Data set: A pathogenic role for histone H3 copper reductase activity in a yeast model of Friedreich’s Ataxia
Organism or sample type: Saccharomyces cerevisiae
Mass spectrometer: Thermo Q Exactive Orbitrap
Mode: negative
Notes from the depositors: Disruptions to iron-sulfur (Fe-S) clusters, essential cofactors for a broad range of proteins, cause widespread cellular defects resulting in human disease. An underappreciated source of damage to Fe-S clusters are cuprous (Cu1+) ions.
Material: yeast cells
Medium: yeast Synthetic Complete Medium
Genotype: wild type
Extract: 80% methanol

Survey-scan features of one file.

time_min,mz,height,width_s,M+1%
7.01,171.0397,2.8e5,14,-
7.01,358.2085,2.7e5,22,-
7.01,243.0976,2.7e5,48,-
7.01,237.0606,2.6e5,26,-
7.01,303.0824,2.3e5,11,-
7.01,214.0821,2.3e5,11,-
7.01,435.1179,2.2e5,25,-
7.01,336.1193,2.0e5,17,-
7.01,444.1720,1.3e5,28,-
7.05,118.0424,1.5e6,11,-
7.05,306.0991,1.5e6,14,-
7.05,244.0977,1.4e6,8,-
7.05,118.0605,1.4e6,11,-
7.05,259.0925,1.1e6,17,-
7.05,118.0397,1.1e6,11,-
7.05,239.0763,9.7e5,14,-
7.05,118.0564,9.4e5,17,-
7.05,329.0389,8.5e5,14,-
7.05,336.1399,8.2e5,14,-
7.05,387.1398,7.8e5,11,-
7.05,216.0499,6.7e5,17,-
7.05,354.0698,5.6e5,14,-
7.05,378.0963,4.9e5,14,-
7.05,297.1294,4.8e5,11,-
7.05,305.1027,3.6e5,20,-
7.05,74.5285,2.7e5,11,-
7.05,264.0175,2.4e5,14,-
7.05,261.1447,1.9e5,25,-
7.10,485.1060,1.4e6,11,-
7.10,118.0576,1.1e6,14,-
7.10,367.1346,6.8e5,25,-
7.10,484.1077,4.8e5,11,-
7.10,148.0600,3.5e5,28,-
7.10,251.0963,2.6e5,51,-
7.10,283.1028,2.3e5,51,-
7.10,336.1667,1.7e5,22,-
7.14,394.1454,1.1e6,28,-
7.14,115.0022,7.0e5,14,-
7.14,172.0712,4.9e5,17,-
7.14,325.1330,3.4e5,25,-
7.14,346.1355,2.5e5,17,-
7.14,289.1146,2.4e5,31,-
7.14,423.1505,2.2e5,11,-
7.14,317.1170,1.8e5,20,-
7.14,182.9585,1.6e5,31,-
7.14,77.2828,1.1e5,14,-
7.19,520.1190,1.4e6,17,-
7.19,365.1489,1.3e6,20,34
7.19,154.0710,1.2e6,20,-
7.19,136.0501,9.3e5,17,-
7.19,331.1128,8.5e5,17,-
7.19,187.0712,7.3e5,23,-
7.19,176.0429,6.1e5,20,-
7.19,93.0440,4.4e5,20,-
7.19,308.1606,4.1e5,19,-
7.19,359.1929,2.5e5,20,-
7.19,80.0361,2.3e5,23,-
7.19,228.0631,2.2e5,17,-
7.24,154.0440,1.1e6,20,17
7.24,207.0499,1.1e6,17,-
7.24,154.0489,1.0e6,14,-
7.24,124.9994,8.9e5,23,-
7.24,154.0770,8.4e5,20,-
7.24,330.1296,5.0e5,28,-
7.24,280.0697,4.5e5,11,-
7.24,108.0552,2.7e5,23,-
7.24,368.0852,2.2e5,14,-
7.24,166.9923,1.2e5,14,-
7.28,367.0448,1.1e6,23,19
7.28,154.0738,1.0e6,20,-
7.28,171.0050,9.5e5,20,-
7.28,154.0923,3.6e5,14,-
7.28,447.1717,3.6e5,14,-
7.28,334.1429,2.4e5,14,-
7.28,256.0947,1.8e5,11,-
7.28,395.1492,1.8e5,17,-
7.28,83.5314,1.5e5,11,-
7.33,275.0875,6.2e5,26,-
7.33,436.1573,3.9e5,12,-
7.33,406.2181,2.4e5,20,-
7.33,147.0282,2.3e5,71,-
7.33,403.1456,2.0e5,34,-
7.33,206.0658,2.0e5,14,-
7.33,88.0275,1.9e5,12,-
7.33,87.0436,1.3e5,59,-
7.38,308.0979,1.5e6,15,14
7.38,87.0073,1.5e6,31,-
7.38,366.1076,1.4e6,17,-
7.38,305.0634,1.3e6,12,-
7.38,242.0508,1.2e6,17,-
7.38,176.0373,1.2e6,17,-
7.38,85.0280,1.0e6,26,-
7.38,116.0338,9.8e5,14,-
7.38,95.0124,7.9e5,26,-
7.38,245.0771,7.1e5,17,-
7.38,248.0767,7.0e5,23,-
7.38,376.1349,6.2e5,17,-
7.38,437.1337,5.0e5,12,-
7.38,472.1655,4.7e5,15,-
7.38,225.0606,4.5e5,20,-
